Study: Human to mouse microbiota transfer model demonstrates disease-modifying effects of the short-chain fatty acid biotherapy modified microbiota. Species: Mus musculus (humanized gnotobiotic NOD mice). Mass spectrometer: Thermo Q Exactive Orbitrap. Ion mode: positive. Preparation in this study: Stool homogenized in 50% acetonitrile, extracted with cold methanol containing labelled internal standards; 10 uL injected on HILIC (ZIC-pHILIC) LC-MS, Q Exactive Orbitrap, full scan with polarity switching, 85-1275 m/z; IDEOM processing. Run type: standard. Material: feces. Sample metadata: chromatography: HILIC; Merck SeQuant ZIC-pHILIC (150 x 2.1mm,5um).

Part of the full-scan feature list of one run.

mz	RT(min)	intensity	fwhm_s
226.1804	14.58	1.0e5	13
195.0659	14.58	8.6e4	23
702.4966	14.58	8.1e4	6
114.0662	14.58	7.5e4	8
716.8302	14.59	7.9e4	9
236.1811	14.59	7.4e4	20
392.8261	14.61	8.0e4	33
396.8669	14.62	1.5e5	28
220.8880	14.62	9.2e4	35
182.1542	14.62	7.6e4	80
257.1001	14.62	7.5e4	20
227.1993	14.64	9.9e4	13
186.9126	14.64	9.6e4	22
286.8603	14.64	9.3e4	44
117.1024	14.64	8.3e4	22
100.1119	14.66	2.2e5	10
542.8521	14.66	1.1e5	53
242.9134	14.66	8.3e4	36
682.5207	14.66	8.2e4	26
167.0342	14.67	1.2e5	16
131.1626	14.69	1.9e5	47
155.9823	14.69	8.0e4	13
212.1121	14.70	3.1e5	8
212.0745	14.70	3.0e5	13
434.8132	14.70	2.4e5	261
340.3299	14.70	1.6e5	6
392.8564	14.73	1.1e5	9
307.2131	14.73	1.1e5	22
137.0600	14.78	1.3e5	134
564.7915	14.78	9.7e4	11
212.1347	14.80	1.3e5	7
340.3390	14.80	9.3e4	7
458.8308	14.83	7.8e4	13
246.9115	14.85	7.9e4	19
493.8119	14.85	7.7e4	11
212.1121	14.86	2.7e5	4
158.0968	14.86	9.9e4	74
148.0606	14.86	9.7e4	34
244.1911	14.86	9.4e4	91
340.1779	14.88	9.6e4	7
